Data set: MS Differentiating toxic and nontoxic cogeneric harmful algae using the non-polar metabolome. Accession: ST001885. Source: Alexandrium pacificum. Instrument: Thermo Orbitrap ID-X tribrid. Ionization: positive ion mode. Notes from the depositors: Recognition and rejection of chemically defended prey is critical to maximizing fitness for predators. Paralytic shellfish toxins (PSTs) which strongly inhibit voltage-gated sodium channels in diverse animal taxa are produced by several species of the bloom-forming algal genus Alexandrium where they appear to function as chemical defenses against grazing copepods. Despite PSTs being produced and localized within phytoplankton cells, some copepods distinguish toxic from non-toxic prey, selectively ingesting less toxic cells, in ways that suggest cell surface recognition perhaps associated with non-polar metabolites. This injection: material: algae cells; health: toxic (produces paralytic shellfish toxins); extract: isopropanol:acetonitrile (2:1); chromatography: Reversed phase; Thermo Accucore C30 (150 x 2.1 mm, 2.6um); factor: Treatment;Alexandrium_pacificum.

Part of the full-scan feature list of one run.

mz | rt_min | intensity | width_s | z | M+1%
381.264 | 1.27 | 6.6e5 | 6 | - | -
1121.659 | 1.28 | 1.7e6 | 4 | 1 | 72
281.175 | 1.30 | 1.2e6 | 3 | - | -
313.201 | 1.30 | 7.3e5 | 3 | - | -
277.180 | 1.30 | 7.3e5 | 8 | - | -
340.285 | 1.30 | 7.0e5 | 4 | - | -
295.227 | 1.30 | 2.5e6 | 4 | 1 | 17
309.206 | 1.30 | 2.2e6 | 4 | 1 | 20
574.395 | 1.30 | 6.1e5 | 40 | 1 | 34
349.199 | 1.30 | 5.4e5 | 4 | - | -
400.306 | 1.31 | 2.9e6 | 10 | 1 | 21
328.285 | 1.31 | 2.3e6 | 7 | 1 | 25
283.227 | 1.31 | 1.7e6 | 7 | - | -
600.411 | 1.31 | 6.7e5 | 37 | - | -
249.149 | 1.31 | 6.5e5 | 4 | - | -
383.279 | 1.32 | 1.5e6 | 6 | 1 | 23
697.341 | 1.32 | 1.3e6 | 3 | 1 | 36
1069.716 | 1.32 | 1.0e6 | 4 | 1 | 53
570.400 | 1.32 | 7.0e5 | 33 | - | -
720.417 | 1.32 | 6.4e5 | 4 | - | -
370.332 | 1.34 | 1.0e6 | 6 | 1 | 22
510.343 | 1.34 | 6.7e5 | 5 | 1 | 33
528.389 | 1.35 | 1.1e6 | 33 | - | -
354.285 | 1.35 | 7.0e5 | 3 | - | -
540.389 | 1.36 | 5.5e5 | 31 | - | -
474.342 | 1.37 | 1.2e6 | 25 | 1 | 29
530.405 | 1.37 | 8.0e5 | 24 | - | -
516.389 | 1.38 | 8.0e5 | 27 | 1 | 38
384.347 | 1.39 | 2.6e6 | 4 | 1 | 22
279.232 | 1.39 | 2.2e6 | 4 | 1 | 21
444.368 | 1.39 | 1.7e6 | 6 | 1 | 30
404.337 | 1.39 | 6.2e5 | 6 | - | -
233.111 | 1.40 | 1.7e6 | 3 | - | -
398.363 | 1.40 | 1.7e6 | 4 | 1 | 20
514.374 | 1.40 | 1.2e6 | 37 | 1 | 31
498.379 | 1.40 | 1.0e6 | 31 | - | -
492.353 | 1.41 | 1.4e6 | 3 | 1 | 24
297.326 | 1.41 | 7.3e5 | 3 | - | -
349.237 | 1.42 | 8.3e5 | 5 | 1 | 35
372.311 | 1.42 | 2.8e6 | 6 | 1 | 26
309.242 | 1.42 | 6.1e5 | 9 | - | -
401.269 | 1.42 | 6.0e5 | 12 | - | -
533.272 | 1.43 | 1.5e6 | 3 | 1 | 34
452.301 | 1.43 | 1.1e6 | 8 | 1 | 28
556.348 | 1.43 | 9.3e5 | 6 | 1 | 30
277.216 | 1.43 | 7.8e5 | 6 | - | -
327.253 | 1.43 | 7.7e5 | 8 | - | -
462.343 | 1.44 | 4.0e6 | 3 | 1 | 25
414.358 | 1.44 | 1.1e6 | 12 | - | -
399.253 | 1.44 | 9.3e5 | 4 | 1 | 27
462.321 | 1.44 | 7.4e5 | 3 | 1 | 36
486.379 | 1.45 | 1.3e6 | 18 | 1 | 30
584.416 | 1.45 | 6.5e5 | 30 | - | -
674.468 | 1.45 | 5.8e5 | 3 | 1 | 52
630.442 | 1.46 | 1.0e6 | 3 | 1 | 40
542.390 | 1.47 | 1.7e6 | 3 | 1 | 31
586.416 | 1.47 | 1.4e6 | 3 | 1 | 33
410.290 | 1.48 | 5.5e5 | 4 | - | -
498.364 | 1.49 | 1.8e6 | 3 | 1 | 24
454.337 | 1.49 | 1.1e6 | 3 | 1 | 26
410.311 | 1.49 | 9.7e5 | 3 | - | -
458.384 | 1.49 | 8.4e5 | 14 | 1 | 33
472.363 | 1.50 | 2.1e6 | 9 | 1 | 27
718.401 | 1.50 | 1.9e6 | 4 | 1 | 40
332.331 | 1.52 | 1.7e6 | 3 | - | -
544.384 | 1.52 | 1.2e6 | 31 | 1 | 34
512.395 | 1.52 | 1.1e6 | 21 | 1 | 43
558.400 | 1.52 | 9.0e5 | 23 | 1 | 42
303.232 | 1.52 | 6.2e5 | 3 | - | -
588.411 | 1.52 | 5.9e5 | 33 | - | -
335.258 | 1.53 | 4.1e6 | 3 | 1 | 22
342.300 | 1.53 | 3.4e6 | 4 | 1 | 25
536.358 | 1.53 | 2.6e6 | 3 | 1 | 32
479.262 | 1.53 | 2.3e6 | 3 | 1 | 32
297.242 | 1.53 | 2.2e6 | 4 | 1 | 24
384.347 | 1.53 | 1.3e6 | 4 | 1 | 18
279.232 | 1.53 | 9.2e5 | 4 | - | -
355.284 | 1.53 | 2.8e6 | 3 | 1 | 23
535.288 | 1.54 | 1.3e6 | 4 | 1 | 35
386.326 | 1.55 | 2.8e6 | 5 | 1 | 19
358.295 | 1.55 | 1.9e6 | 4 | 1 | 19
351.253 | 1.55 | 1.6e6 | 4 | 1 | 28
442.389 | 1.55 | 1.4e6 | 7 | 1 | 38
354.277 | 1.55 | 1.3e6 | 3 | - | -
512.358 | 1.55 | 1.0e6 | 5 | 1 | 37
368.292 | 1.55 | 8.9e5 | 3 | - | -
377.266 | 1.55 | 8.7e5 | 4 | 1 | 19
456.405 | 1.55 | 7.1e5 | 6 | 1 | 37
554.405 | 1.55 | 5.5e5 | 24 | - | -
267.172 | 1.56 | 4.2e6 | 3 | 1 | 12
428.373 | 1.56 | 1.2e6 | 13 | 1 | 32
303.195 | 1.56 | 9.8e5 | 4 | 1 | 28
348.253 | 1.56 | 6.3e5 | 3 | - | -
367.284 | 1.57 | 8.4e5 | 11 | 1 | 27
468.405 | 1.58 | 1.1e6 | 6 | 1 | 35
474.379 | 1.58 | 7.3e5 | 7 | 1 | 29
307.190 | 1.58 | 5.4e5 | 4 | - | -
454.389 | 1.59 | 1.9e6 | 4 | 1 | 27
426.358 | 1.59 | 1.6e6 | 5 | 1 | 31
440.373 | 1.59 | 1.5e6 | 8 | 1 | 27
353.269 | 1.59 | 1.4e6 | 9 | - | -
484.400 | 1.59 | 1.1e6 | 22 | - | -
381.300 | 1.59 | 7.8e5 | 5 | 1 | 28
482.420 | 1.59 | 5.8e5 | 7 | 1 | 35
416.337 | 1.60 | 1.3e6 | 6 | 1 | 28
542.405 | 1.60 | 9.1e5 | 26 | - | -
430.353 | 1.60 | 8.6e5 | 15 | 1 | 25
482.384 | 1.60 | 6.0e5 | 13 | 1 | 31
456.368 | 1.61 | 2.0e6 | 23 | 1 | 30
468.368 | 1.61 | 1.4e6 | 4 | 1 | 26
512.431 | 1.61 | 6.0e5 | 11 | 1 | 31
411.310 | 1.61 | 5.4e5 | 10 | - | -
454.353 | 1.62 | 2.2e6 | 4 | 1 | 26
316.321 | 1.62 | 2.2e6 | 3 | - | -
384.275 | 1.62 | 2.0e6 | 5 | 1 | 21
389.230 | 1.62 | 6.8e5 | 3 | - | -
291.232 | 1.62 | 6.5e5 | 6 | - | -
369.300 | 1.62 | 5.6e5 | 13 | - | -
249.185 | 1.65 | 1.6e6 | 3 | - | -
295.190 | 1.65 | 1.3e6 | 3 | 1 | 22
385.270 | 1.65 | 1.2e6 | 3 | - | -
703.439 | 1.65 | 6.0e5 | 3 | - | -
415.325 | 1.65 | 5.4e5 | 3 | - | -
363.214 | 1.65 | 4.2e6 | 4 | 1 | 19
500.371 | 1.65 | 2.7e6 | 3 | 1 | 25
444.308 | 1.65 | 2.1e6 | 3 | - | -
356.316 | 1.65 | 1.6e6 | 3 | 1 | 22
311.258 | 1.65 | 1.5e6 | 7 | 1 | 23
388.342 | 1.65 | 5.6e5 | 5 | - | -
476.358 | 1.67 | 2.1e6 | 3 | 1 | 22
205.086 | 1.68 | 1.5e6 | 3 | - | -
301.141 | 1.68 | 1.1e6 | 2 | - | -
704.516 | 1.68 | 1.0e6 | 3 | 1 | 48
748.542 | 1.68 | 6.1e5 | 3 | - | -
305.211 | 1.69 | 8.2e5 | 5 | 1 | 28
660.489 | 1.70 | 2.1e6 | 3 | 1 | 32
616.463 | 1.71 | 4.1e6 | 3 | 1 | 36
425.326 | 1.71 | 8.9e5 | 6 | - | -
584.356 | 1.72 | 2.9e6 | 3 | 1 | 37
337.274 | 1.72 | 1.4e6 | 6 | - | -
402.321 | 1.72 | 5.8e5 | 5 | - | -
556.348 | 1.73 | 2.5e6 | 3 | 1 | 26
533.366 | 1.73 | 6.4e5 | 4 | - | -
489.340 | 1.74 | 1.6e6 | 3 | 1 | 27
512.416 | 1.74 | 1.5e6 | 3 | 1 | 27
423.332 | 1.75 | 2.8e6 | 3 | - | -
354.264 | 1.75 | 2.2e6 | 3 | - | -
466.410 | 1.75 | 1.8e6 | 3 | 1 | 25
430.353 | 1.75 | 7.1e5 | 6 | 1 | 30
532.384 | 1.75 | 5.8e5 | 4 | - | -
422.384 | 1.76 | 2.8e6 | 3 | 1 | 24
586.431 | 1.76 | 7.2e5 | 17 | - | -
436.400 | 1.76 | 6.7e5 | 3 | - | -
598.431 | 1.76 | 5.8e5 | 18 | - | -
173.449 | 1.76 | 5.8e5 | 4 | - | -
480.426 | 1.76 | 5.4e5 | 3 | - | -
520.384 | 1.76 | 9.0e5 | 4 | - | -
349.237 | 1.76 | 6.0e5 | 3 | - | -
313.235 | 1.77 | 2.0e6 | 3 | 1 | 24
378.358 | 1.77 | 5.8e5 | 3 | - | -
664.384 | 1.79 | 1.1e6 | 11 | 1 | 48
386.326 | 1.80 | 1.9e6 | 7 | - | -
476.358 | 1.80 | 1.7e6 | 3 | 1 | 27
486.415 | 1.80 | 1.4e6 | 9 | 1 | 31
692.416 | 1.80 | 9.0e5 | 8 | 1 | 49
356.316 | 1.80 | 8.4e5 | 4 | 1 | 24
321.279 | 1.80 | 7.7e5 | 4 | - | -
834.579 | 1.80 | 7.5e5 | 3 | 1 | 33
341.269 | 1.80 | 6.8e5 | 7 | 1 | 26
612.447 | 1.80 | 6.5e5 | 18 | - | -
305.248 | 1.80 | 6.2e5 | 3 | - | -
482.332 | 1.80 | 6.2e5 | 3 | - | -
426.394 | 1.81 | 3.7e6 | 3 | 1 | 28
440.410 | 1.81 | 2.5e6 | 3 | 1 | 31
572.416 | 1.81 | 7.7e5 | 18 | - | -
383.316 | 1.81 | 7.3e5 | 11 | 1 | 41
790.552 | 1.82 | 1.3e6 | 3 | 1 | 43
746.526 | 1.83 | 3.2e6 | 3 | 1 | 32
544.363 | 1.83 | 2.1e6 | 3 | 1 | 31
458.384 | 1.84 | 1.1e6 | 10 | 1 | 32
291.232 | 1.84 | 1.0e6 | 4 | 1 | 28
414.358 | 1.85 | 2.6e6 | 5 | 1 | 28
456.405 | 1.85 | 1.4e6 | 7 | 1 | 29
564.389 | 1.85 | 1.1e6 | 3 | 1 | 31
516.426 | 1.85 | 6.8e5 | 8 | - | -
448.290 | 1.86 | 3.0e6 | 3 | 1 | 27
403.233 | 1.86 | 2.3e6 | 3 | 1 | 17
284.331 | 1.86 | 1.1e6 | 3 | - | -
425.215 | 1.86 | 1.0e6 | 3 | - | -
556.421 | 1.86 | 8.8e5 | 18 | - | -
540.426 | 1.86 | 8.5e5 | 19 | - | -
574.326 | 1.86 | 8.4e5 | 3 | - | -
391.282 | 1.86 | 7.5e5 | 4 | - | -
329.159 | 1.86 | 6.0e5 | 3 | - | -
619.403 | 1.86 | 5.5e5 | 3 | - | -
490.338 | 1.86 | 5.4e5 | 3 | - | -
504.353 | 1.86 | 5.4e5 | 4 | - | -
351.289 | 1.86 | 5.3e5 | 5 | - | -
628.442 | 1.86 | 5.3e5 | 19 | - | -
500.395 | 1.87 | 1.1e6 | 17 | - | -
